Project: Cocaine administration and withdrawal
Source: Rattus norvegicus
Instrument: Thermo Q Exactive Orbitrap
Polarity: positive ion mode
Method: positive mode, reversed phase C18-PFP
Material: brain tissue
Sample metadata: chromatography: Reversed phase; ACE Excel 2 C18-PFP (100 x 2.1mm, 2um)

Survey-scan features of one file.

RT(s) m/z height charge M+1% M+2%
176 194.2 3.8e4 - - -
176 552.1 3.8e4 - - -
176 954.3 3.7e4 - - -
176 882.1 3.4e4 - - -
176 905.9 3.3e4 - - -
176 950.3 3.3e4 - - -
176 957.7 2.8e4 - - -
176 275.5 5.6e4 - - -
176 807.2 5.1e4 - - -
176 277.4 5.1e4 - - -
176 715.5 5.0e4 - - -
176 920.7 4.0e4 - - -
176 615.8 3.6e4 - - -
176 300.2 3.3e4 - - -
176 996.7 3.2e4 - - -
176 985.1 3.1e4 - - -
176 978.5 3.1e4 - - -
176 999.0 2.9e4 1 54 -
177 936.0 9.3e4 1 29 -
177 924.0 8.1e4 - - -
177 705.3 7.5e4 1 63 -
177 935.3 5.9e4 - - -
177 748.8 5.6e4 - - -
177 866.1 5.1e4 - - -
177 691.0 4.7e4 - - -
177 741.5 4.6e4 - - -
177 942.5 3.6e4 - - -
177 888.3 3.5e4 - - -
177 951.4 3.3e4 - - -
177 917.2 3.2e4 - - -
177 773.3 3.2e4 - - -
177 902.0 2.8e4 - - -
177 749.7 1.4e5 1 39 -
177 734.7 1.3e5 1 34 -
177 441.8 1.3e5 - - -
177 438.8 1.2e5 - - -
177 924.7 1.2e5 1 36 -
177 440.8 1.1e5 - - -
177 198.2 9.6e4 - - -
177 882.9 7.7e4 1 41 -
177 914.6 6.4e4 1 46 -
177 212.9 6.3e4 - - -
177 659.1 6.1e4 - - -
177 922.2 5.5e4 - - -
177 763.5 5.5e4 - - -
177 712.8 5.1e4 - - -
177 739.4 4.9e4 - - -
177 952.0 4.5e4 - - -
177 689.9 4.4e4 - - -
177 783.6 3.9e4 - - -
177 762.1 3.6e4 - - -
177 848.4 3.3e4 - - -
177 932.0 3.3e4 - - -
177 506.2 3.3e4 - - -
177 933.7 3.3e4 - - -
177 835.8 3.0e4 - - -
177 698.6 2.9e4 - - -
178 686.5 1.1e5 - - -
178 653.6 1.1e5 - - -
178 917.9 9.0e4 - - -
178 701.6 8.2e4 - - -
178 184.3 5.8e4 - - -
178 940.0 5.7e4 - - -
178 661.7 5.5e4 - - -
178 779.1 4.9e4 - - -
178 647.0 4.8e4 - - -
178 752.3 4.7e4 - - -
178 943.2 4.1e4 - - -
178 738.4 4.0e4 - - -
178 873.5 4.0e4 - - -
178 895.4 3.7e4 - - -
178 965.3 3.4e4 - - -
178 862.4 1.1e5 1 55 26
178 142.2 9.9e4 - - -
178 746.1 8.4e4 - - -
178 653.3 7.2e4 - - -
178 615.5 7.1e4 - - -
178 663.4 7.0e4 - - -
178 845.7 5.8e4 - - -
178 806.4 5.6e4 - - -
178 664.3 5.4e4 - - -
178 610.9 5.2e4 - - -
178 869.8 4.8e4 - - -
178 929.7 4.4e4 1 78 -
178 437.4 4.2e4 - - -
178 883.3 4.2e4 1 76 -
178 633.5 4.0e4 - - -
178 82.9 3.9e4 - - -
178 415.3 3.8e4 - - -
178 770.7 3.5e4 - - -
178 774.6 3.3e4 - - -
178 927.0 3.2e4 - - -
178 832.1 3.1e4 - - -
178 644.9 1.2e5 - - -
178 610.4 8.3e4 - - -
178 816.4 6.5e4 - - -
178 861.6 5.8e4 - - -
178 927.6 5.3e4 - - -
178 814.3 5.2e4 - - -
178 605.0 5.2e4 - - -
178 662.2 5.0e4 - - -
178 563.0 5.0e4 - - -
178 806.0 4.9e4 - - -
178 685.6 4.6e4 - - -
178 543.0 4.3e4 - - -
178 688.5 4.3e4 - - -
178 491.4 4.2e4 1 43 -
178 668.6 4.1e4 - - -
178 602.8 3.9e4 - - -
178 858.3 3.8e4 1 74 -
178 871.3 3.2e4 1 83 -
178 822.9 3.1e4 - - -
178 913.8 2.8e4 - - -
179 724.0 1.4e5 1 46 29
179 651.7 1.1e5 - - -
179 612.2 9.5e4 - - -
179 817.0 8.7e4 - - -
179 843.4 8.7e4 - - -
179 679.9 7.9e4 - - -
179 875.5 7.2e4 - - -
179 640.3 6.6e4 - - -
179 819.1 6.3e4 - - -
179 637.2 5.7e4 - - -
179 580.1 5.6e4 - - -
179 795.6 5.0e4 - - -
179 699.9 4.3e4 - - -
179 693.8 3.7e4 - - -
179 729.7 3.7e4 - - -
179 681.4 3.6e4 - - -
179 898.4 3.5e4 - - -
179 695.6 7.2e4 - - -
179 640.9 6.1e4 - - -
179 210.0 5.7e4 - - -
179 233.2 5.4e4 - - -
179 643.3 5.3e4 - - -
179 444.8 5.2e4 - - -
179 666.6 5.2e4 1 58 -
179 510.3 4.7e4 - - -
179 866.6 4.4e4 - - -
179 815.8 4.3e4 - - -
179 589.7 4.2e4 - - -
179 676.8 4.2e4 - - -
179 780.0 4.1e4 - - -
179 767.6 3.9e4 - - -
179 857.6 3.5e4 - - -
179 250.1 3.4e4 - - -
179 868.5 3.1e4 - - -
179 677.7 3.1e4 - - -
179 969.6 3.0e4 - - -
179 682.2 1.3e5 - - -
179 696.0 8.5e4 - - -
179 582.5 8.4e4 - - -
179 735.4 6.8e4 - - -
179 689.3 4.0e4 - - -
179 871.6 3.4e4 1 79 -
179 920.4 3.3e4 - - -
179 567.4 3.1e4 - - -
180 600.8 1.3e5 - - -
180 909.4 7.9e4 - - -
180 722.6 6.0e4 - - -
180 609.8 5.2e4 - - -
180 545.4 4.5e4 - - -
180 630.9 4.4e4 - - -
180 809.8 4.4e4 - - -
180 578.3 4.0e4 - - -
180 763.0 2.8e4 - - -
180 637.9 9.5e4 - - -
180 811.6 8.8e4 - - -
180 673.2 8.5e4 1 49 -
180 611.6 8.4e4 - - -
180 801.0 7.7e4 - - -
180 598.1 7.4e4 - - -
180 661.0 6.9e4 - - -
180 785.9 6.1e4 - - -
180 801.7 6.1e4 1 63 -
180 827.0 4.7e4 - - -
180 694.4 4.7e4 - - -
180 607.6 4.4e4 - - -
180 880.3 4.3e4 - - -
180 624.6 3.8e4 - - -
180 278.5 3.2e4 - - -
180 509.5 2.9e4 - - -
180 931.1 2.8e4 - - -
181 601.9 8.8e4 - - -
181 618.1 8.7e4 - - -
181 728.9 8.4e4 - - -
181 636.7 7.5e4 - - -
181 633.9 7.4e4 - - -
181 559.4 7.3e4 - - -
181 813.2 7.2e4 - - -
181 656.1 6.6e4 - - -
181 711.8 5.7e4 - - -
181 667.0 5.0e4 - - -
181 827.4 4.6e4 - - -
181 127.2 4.4e4 - - -
181 797.1 4.2e4 - - -
181 841.0 3.6e4 - - -
181 686.0 3.5e4 - - -
181 874.2 3.3e4 - - -
181 845.2 3.3e4 - - -
